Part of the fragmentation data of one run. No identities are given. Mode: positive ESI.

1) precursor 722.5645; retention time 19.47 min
(184.0747 100), (185.0782 26), (186.0790 11), (722.5616 6)

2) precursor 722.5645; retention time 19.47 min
(184.0060 100), (184.9937 30), (186.0078 12), (598.5007 17), (705.4756 4)

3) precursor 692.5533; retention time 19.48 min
(184.0746 100), (185.0782 26), (186.0791 12), (692.5567 6)

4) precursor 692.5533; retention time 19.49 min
(184.0268 100), (185.0297 31), (186.0163 12), (451.3290 4), (452.2708 3)

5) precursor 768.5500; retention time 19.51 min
(146.9828 83), (184.0746 100), (185.0784 3), (563.5071 36), (585.4891 54),
(627.5314 6), (709.4827 20)

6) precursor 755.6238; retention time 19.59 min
(184.0746 100), (185.0781 24), (186.0789 11), (755.6277 3)

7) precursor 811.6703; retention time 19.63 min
(184.0942 36), (185.0184 12), (207.9245 6), (464.2611 2), (484.3953 2),
(506.3599 2), (528.1685 5), (604.5829 4), (605.5632 3), (626.4897 2),
(627.4363 2), (714.5737 22), (725.6674 7), (752.0805 5), (752.9562 6),
(753.6261 100), (754.3029 2), (768.6713 2), (769.5770 4), (793.5413 4),
(794.5120 5)

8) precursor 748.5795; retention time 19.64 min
(184.0043 100), (184.9937 24), (186.0183 10), (624.5715 3)

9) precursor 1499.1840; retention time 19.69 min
(746.5090 100), (747.6467 4), (752.6702 9), (753.5721 97), (754.2570 3),
(760.5102 16), (767.5530 16), (929.6786 5), (936.6722 5), (1440.1661 6)

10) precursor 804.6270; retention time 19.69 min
(97.1014 3), (145.0998 3), (167.1413 3), (181.1346 3), (184.0746 100),
(273.9777 3), (302.3442 3), (312.2987 3), (324.8301 3), (421.9834 3),
(460.1574 3), (476.1353 3), (527.7311 3), (605.5526 12), (615.3711 3),
(619.5730 13), (621.4764 3), (663.5388 5), (669.7609 3), (804.6237 3)

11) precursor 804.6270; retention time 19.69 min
(184.1682 9), (420.3276 5), (605.4968 100), (619.6116 90), (663.6570 30),
(744.6790 3), (745.5894 8), (746.5714 95), (761.4865 5)

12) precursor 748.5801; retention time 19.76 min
(184.0727 100), (185.0632 25), (186.0670 10), (364.2833 19), (385.3155 9),
(624.6251 6), (730.6337 4)

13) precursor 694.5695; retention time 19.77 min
(184.0747 100), (185.0782 29), (186.0790 12)

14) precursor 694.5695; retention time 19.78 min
(184.0594 100), (185.0645 35), (186.0801 14)

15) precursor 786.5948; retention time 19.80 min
(184.0784 100), (185.0777 23), (186.0736 5), (367.2815 6), (504.3607 4),
(506.3891 2), (727.5974 3), (743.4829 12)

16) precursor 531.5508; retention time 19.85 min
(105.0015 4), (113.8433 2), (241.8638 2), (253.3093 2), (259.3143 16),
(271.3144 100), (289.3245 21), (499.5210 2)

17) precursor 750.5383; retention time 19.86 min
(267.2804 4), (364.3036 73), (365.2966 100), (366.2783 47), (385.3289 22),
(386.2994 50), (387.2844 33), (609.6324 3), (731.9719 4), (732.5870 34)

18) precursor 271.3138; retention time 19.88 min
(70.0502 11), (109.1370 6), (121.0788 30), (133.0126 10), (135.1584 10),
(165.1230 5), (202.8537 6), (254.2093 100)

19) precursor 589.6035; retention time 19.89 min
(133.0398 5), (137.0912 4), (139.1814 2), (149.1148 5), (177.1072 9),
(209.1983 3), (219.1931 5), (260.2745 4), (265.2803 16), (291.1365 4),
(309.1848 4), (311.3466 8), (346.1175 2), (347.3024 3), (383.4529 4),
(419.2759 4), (421.4579 8), (475.5602 9), (507.5212 4), (513.4705 48),
(523.6690 5), (530.3058 13), (531.5100 100), (532.2963 5), (533.2137 7),
(547.4976 4), (557.7529 7), (571.4745 3), (580.0261 14)

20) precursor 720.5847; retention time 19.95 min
(184.0542 3), (184.0746 100), (185.0781 26), (186.0789 12)

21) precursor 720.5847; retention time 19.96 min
(184.0245 100), (185.0268 29), (186.0481 11), (677.4332 4)

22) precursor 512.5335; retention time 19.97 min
(110.8657 5), (146.8555 4), (148.0371 4), (242.2510 7), (254.1624 4),
(258.1292 4), (259.3174 4), (270.3081 42), (271.3146 38), (288.3197 18),
(289.3247 100), (414.2865 4), (440.9313 4), (495.5333 11), (503.6965 4),
(512.5355 24)

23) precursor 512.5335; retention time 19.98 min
(242.2199 6), (258.2771 2), (269.2909 3), (270.2942 100), (271.2847 16),
(288.3355 11), (289.2835 9), (482.5416 8), (483.5016 2), (493.5633 4),
(494.5221 56), (495.5212 16)

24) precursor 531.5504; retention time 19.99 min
(110.1052 4), (259.3151 12), (263.1892 4), (271.3142 100), (289.3260 18),
(389.3417 4), (391.8654 5), (400.6795 4)

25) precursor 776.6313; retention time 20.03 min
(385.3492 17), (386.3473 37), (387.3314 31), (390.3695 70), (391.3470 100),
(392.3546 58), (591.6712 4), (635.5212 9), (716.6121 3), (717.6145 5),
(733.5532 4), (758.5761 29)

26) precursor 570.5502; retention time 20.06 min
(121.0628 5), (123.0964 4), (135.0988 9), (137.1454 4), (149.1185 8),
(153.1145 3), (158.1990 4), (172.2110 3), (207.2615 7), (225.2040 46),
(254.3086 19), (271.2955 5), (272.3166 100), (283.2782 2), (328.3910 12),
(496.5674 11)

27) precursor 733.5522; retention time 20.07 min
(120.9668 56), (145.9987 5), (164.0093 100), (184.0744 17), (185.0780 3),
(225.2227 4), (272.2984 4), (401.2086 4), (419.2191 3), (448.2841 8),
(570.5506 87), (592.5326 78), (610.5426 3), (690.5099 19), (733.5522 4)

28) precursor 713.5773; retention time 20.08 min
(570.6173 12), (571.6010 15), (572.5724 100), (573.1932 3)

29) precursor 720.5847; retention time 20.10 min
(184.0744 100), (185.0780 26), (186.0788 11)

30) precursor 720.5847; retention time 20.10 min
(184.0693 100), (185.0688 29), (186.0530 14)

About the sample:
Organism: Homo sapiens
MS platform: LTQ Orbitrap Velos
Strain: HEK293T
Material: cells
Treatment: GFP plasmid
Time: 48 h
Title: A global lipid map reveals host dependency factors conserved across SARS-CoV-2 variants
